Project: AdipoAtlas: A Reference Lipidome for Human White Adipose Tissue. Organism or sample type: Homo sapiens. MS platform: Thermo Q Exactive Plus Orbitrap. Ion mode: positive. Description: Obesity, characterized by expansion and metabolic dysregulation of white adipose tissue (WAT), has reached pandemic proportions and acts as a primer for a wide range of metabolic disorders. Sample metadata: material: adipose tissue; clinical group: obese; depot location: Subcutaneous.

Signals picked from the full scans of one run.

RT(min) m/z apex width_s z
6.37 805.534 5.1e5 7 -
6.37 821.590 4.7e5 4 2
6.37 820.585 4.0e5 5 -
6.37 992.557 3.4e5 6 -
6.37 549.647 2.8e5 4 -
6.38 424.777 7.1e5 7 -
6.38 752.558 5.0e5 7 -
6.38 165.001 3.0e5 11 -
6.38 845.587 2.8e5 6 1
6.38 849.063 2.3e5 3 -
6.38 347.269 2.1e5 6 -
6.38 214.095 3.1e5 8 -
6.39 900.570 2.7e5 5 -
6.40 782.605 3.9e5 4 -
6.41 796.584 2.1e6 6 1
6.41 804.531 1.3e6 7 -
6.41 872.575 9.6e5 5 1
6.41 844.524 8.4e5 5 -
6.41 796.554 7.7e5 5 2
6.41 816.551 6.6e5 5 2
6.41 785.505 6.5e5 13 -
6.41 529.682 4.7e5 17 -
6.41 783.609 3.3e5 4 -
6.41 826.535 2.8e5 5 -
6.41 753.561 2.6e5 7 -
6.41 286.970 2.4e5 10 -
6.41 812.578 2.3e5 8 2
6.41 824.614 2.2e5 13 -
6.42 848.556 2.0e6 7 1
6.42 817.559 9.4e5 5 2
6.42 846.541 9.2e5 7 1
6.42 217.050 2.2e5 12 -
6.43 158.012 1.4e6 8 -
6.43 822.637 8.1e5 8 1
6.43 1050.560 2.2e5 6 -
6.44 159.970 2.3e6 9 -
6.44 773.625 1.5e6 7 1
6.44 410.762 1.4e6 6 2
6.44 819.607 1.3e6 11 -
6.44 820.622 1.1e6 7 1
6.44 968.557 8.3e5 5 1
6.44 880.536 5.9e5 6 1
6.44 845.528 5.6e5 4 -
6.44 530.016 5.0e5 5 -
6.44 801.541 3.2e5 5 2
6.44 382.949 3.1e5 6 -
6.44 298.347 2.9e5 15 -
6.44 296.928 2.4e5 9 -
6.44 812.539 2.1e5 5 -
6.44 202.969 2.3e6 8 -
6.44 798.063 8.0e5 5 2
6.44 902.528 6.8e5 5 1
6.44 793.560 6.3e5 5 2
6.44 820.075 5.9e5 9 -
6.44 195.640 4.1e5 6 -
6.44 804.043 2.7e5 5 -
6.44 813.541 2.2e5 4 -
6.45 832.561 8.0e5 5 1
6.45 218.943 5.4e5 7 -
6.45 300.946 5.0e5 6 -
6.45 285.976 3.1e5 7 -
6.46 814.623 1.8e6 4 -
6.46 818.509 7.2e5 5 1
6.46 798.627 6.6e5 10 -
6.46 866.557 2.4e5 7 1
6.46 402.773 2.2e5 5 -
6.47 165.051 1.4e6 19 -
6.47 850.572 9.7e5 5 1
6.47 799.070 4.2e5 7 -
6.47 884.538 2.8e5 6 -
6.47 360.958 2.8e5 7 -
6.47 201.997 2.6e5 13 -
6.47 791.540 2.3e5 7 -
6.47 444.960 2.1e5 2 -
6.48 252.045 1.0e6 9 -
6.48 416.780 2.2e5 7 -
6.49 159.970 2.2e6 5 -
6.49 785.055 5.5e5 4 2
6.50 756.590 2.3e6 5 1
6.50 768.553 1.2e6 6 1
6.50 846.559 9.2e5 5 1
6.50 778.572 7.5e5 6 1
6.50 808.020 6.9e5 6 -
6.50 848.575 5.4e5 5 1
6.50 783.609 5.4e5 5 -
6.50 799.576 5.0e5 6 2
6.50 822.597 4.4e5 7 1
6.50 183.061 4.4e5 19 -
6.50 807.550 3.5e5 4 -
6.50 790.536 3.3e5 5 -
6.50 824.652 3.2e5 12 -
6.50 801.086 3.0e5 7 -
6.50 568.711 2.4e5 4 -
6.50 778.010 2.3e5 13 -
6.50 1191.865 2.3e5 5 -
6.51 780.530 2.4e6 5 1
6.51 821.084 2.8e5 15 2
6.51 822.035 2.5e5 17 -
6.51 862.532 2.5e5 5 -
6.51 815.558 2.4e5 10 -
